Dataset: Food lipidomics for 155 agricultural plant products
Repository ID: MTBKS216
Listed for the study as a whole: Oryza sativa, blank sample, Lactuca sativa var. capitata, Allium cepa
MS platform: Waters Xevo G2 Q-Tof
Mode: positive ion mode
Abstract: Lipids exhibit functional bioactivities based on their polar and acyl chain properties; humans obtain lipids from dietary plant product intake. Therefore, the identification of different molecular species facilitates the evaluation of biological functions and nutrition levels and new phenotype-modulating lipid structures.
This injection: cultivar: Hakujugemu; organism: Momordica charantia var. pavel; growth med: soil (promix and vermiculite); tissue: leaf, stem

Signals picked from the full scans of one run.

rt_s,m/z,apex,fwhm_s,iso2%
547,928.848,3.8e2,1,-
547,714.487,3.4e2,4,-
548,147.933,9.8e2,3,-
548,756.551,9.2e2,2,-
548,780.543,3.3e2,5,-
548,891.812,4.3e2,3,-
548,536.435,1.5e3,8,-
548,943.835,9.2e2,6,-
548,689.485,7.2e2,2,-
548,693.463,4.3e2,2,-
548,852.775,4.0e2,3,-
548,139.120,3.7e2,3,-
548,904.819,1.6e3,2,-
548,790.756,6.0e2,1,-
548,199.175,3.9e2,3,-
549,111.092,1.1e3,8,-
549,738.716,6.5e2,3,-
549,864.791,5.7e2,2,-
549,1024.851,3.3e2,2,-
549,392.290,8.1e2,1,-
549,712.489,7.8e2,2,-
549,714.512,5.0e2,2,-
549,930.835,1.0e3,4,-
549,114.093,9.0e2,5,-
549,1352.399,5.4e2,1,-
549,1063.907,5.1e2,2,-
549,1034.844,3.8e2,3,-
549,838.797,3.7e2,3,-
550,688.506,8.8e2,2,-
550,537.433,5.4e2,2,-
550,931.861,4.9e2,6,-
550,715.489,4.6e2,3,-
550,1351.377,9.0e2,5,-
550,427.375,7.9e2,3,-
550,279.159,7.3e2,3,-
550,905.828,5.8e2,5,-
550,706.659,5.1e2,1,-
550,301.216,4.0e2,4,-
550,125.111,4.5e2,1,-
551,871.582,1.5e3,3,17
551,170.127,1.1e3,5,-
551,1353.368,1.1e3,3,-
551,155.119,8.8e2,3,-
551,149.024,8.3e2,11,-
551,409.383,7.2e2,5,-
551,739.705,5.6e2,3,-
551,710.480,4.7e2,5,-
551,691.495,3.4e2,4,-
551,929.839,1.0e3,6,-
551,1019.883,9.7e2,4,-
551,693.447,4.7e2,7,-
551,756.532,4.2e2,1,-
551,207.160,3.9e2,3,-
551,219.178,3.6e2,3,-
551,870.797,3.3e2,4,-
551,183.150,6.5e2,14,-
551,894.522,5.5e2,3,-
551,1350.366,4.6e2,6,-
551,871.535,4.0e2,2,-
552,971.865,5.2e2,3,-
552,828.780,5.2e2,4,-
552,849.732,3.9e2,2,-
552,1044.902,3.4e2,2,-
552,536.452,1.1e3,3,-
552,1352.387,9.9e2,3,-
552,712.497,7.4e2,4,-
552,995.842,5.8e2,3,-
552,756.561,5.3e2,4,-
552,1354.372,4.7e2,2,-
553,155.114,4.4e2,3,-
553,877.813,4.1e2,3,-
553,747.606,1.1e3,2,-
553,890.804,7.5e2,6,-
553,893.531,7.3e2,4,-
553,756.550,4.9e2,3,-
553,142.122,4.5e2,9,-
553,409.378,4.1e2,4,-
553,969.858,4.1e2,4,-
554,1019.914,7.2e2,4,-
554,824.797,5.5e2,6,-
554,830.699,5.3e2,3,-
554,872.598,4.4e2,3,-
554,738.760,3.3e2,5,-
554,712.486,5.8e2,6,-
554,862.761,4.1e2,3,-
554,1023.884,3.8e2,8,-
555,852.793,7.0e2,3,-
555,1063.871,5.1e2,3,-
555,190.959,8.3e2,11,-
555,427.378,5.1e2,3,-
556,1081.715,1.6e3,7,-
556,830.727,5.9e2,5,-
556,996.854,5.2e2,10,-
556,1072.894,4.1e2,7,-
557,852.798,1.1e3,6,-
557,1108.916,1.0e3,7,-
557,1006.866,7.9e2,8,42
557,188.960,6.5e2,12,-
557,1122.937,5.8e2,8,-
557,893.822,4.7e2,4,-
557,156.136,4.5e2,5,-
557,712.466,4.5e2,4,-
557,853.813,4.3e2,9,-
557,1086.908,4.0e2,7,-
557,1062.878,9.6e2,5,-
557,693.443,6.2e2,5,-
557,1013.777,4.6e2,4,-
557,999.810,4.2e2,3,-
557,894.837,4.2e2,5,-
557,1071.862,3.5e2,5,-
558,1063.895,7.3e2,8,22
558,170.153,4.3e2,5,-
558,129.106,3.9e2,5,-
558,1292.391,3.4e2,5,-
558,714.499,6.4e2,3,-
558,1019.867,5.9e2,11,-
558,125.109,5.7e2,10,-
559,251.186,7.1e2,3,-
559,1085.710,4.1e2,4,-
559,170.130,1.4e3,19,-
559,829.702,1.2e3,7,-
559,689.498,6.3e2,11,-
559,891.817,5.8e2,7,-
559,1071.885,5.4e2,8,-
559,537.438,5.2e2,11,-
560,890.782,1.1e3,10,-
560,716.528,6.0e2,4,-
560,689.490,5.5e2,10,-
560,888.775,5.5e2,3,-
561,954.845,8.7e2,6,-
561,894.539,6.9e2,7,-
561,879.795,6.9e2,3,-
561,920.844,5.1e2,4,-
561,778.544,3.8e2,10,-
561,956.861,3.7e2,5,-
561,904.778,3.5e2,5,-
561,715.514,3.5e2,5,-
561,758.566,3.4e2,9,-
562,891.801,1.0e3,5,-
562,713.484,7.1e2,5,-
562,672.457,3.8e2,5,-
563,906.845,6.1e2,7,-
563,893.543,6.0e2,3,-
563,888.765,5.0e2,3,-
563,747.591,5.9e2,3,-
564,392.278,6.0e2,3,-
564,889.785,4.6e2,4,-
564,945.854,4.6e2,4,-
564,829.728,3.9e2,3,-
564,880.816,1.3e3,4,-
564,710.477,7.1e2,8,-
564,820.760,5.9e2,2,-
564,693.456,4.4e2,5,-
564,188.958,9.2e2,4,-
564,691.501,5.8e2,2,-
564,829.684,4.5e2,3,-
564,167.035,4.5e2,1,-
564,538.461,3.3e2,3,-
565,873.581,5.0e2,1,-
565,125.109,5.7e2,2,-
565,947.878,4.0e2,3,-
565,694.450,4.0e2,1,-
565,139.118,4.8e2,5,-
565,158.154,4.0e2,2,-
566,905.849,1.5e3,2,-
566,149.023,1.0e3,7,-
566,860.806,9.5e2,3,-
566,893.547,6.5e2,3,-
566,712.502,4.8e2,3,-
566,756.554,4.0e2,2,-
566,846.796,3.9e2,2,-
566,872.571,1.1e3,2,-
566,907.638,5.8e2,2,-
566,207.159,3.6e2,3,-
566,183.150,8.6e2,7,-
566,820.785,6.9e2,2,-
566,866.809,4.2e2,4,-
566,715.503,3.9e2,1,-
566,945.846,3.5e2,4,-
566,114.092,6.9e2,3,-
566,946.841,5.7e2,1,-
566,859.812,5.6e2,4,-
567,945.868,4.0e2,3,-
567,711.471,3.9e2,3,-
567,695.465,5.9e2,3,-
567,129.102,5.7e2,4,-
567,710.484,5.0e2,2,-
567,878.833,4.1e2,3,-
567,167.032,3.4e2,1,-
567,158.157,5.0e2,3,-
567,111.114,4.8e2,1,-
567,834.744,4.5e2,1,-
567,396.376,3.8e2,2,-
568,392.282,6.7e2,5,-
568,199.168,3.4e2,2,-
568,155.119,9.0e2,3,-
568,536.442,1.1e3,3,-
568,819.771,1.1e3,3,-
568,714.503,6.0e2,3,-
568,167.036,3.8e2,1,-
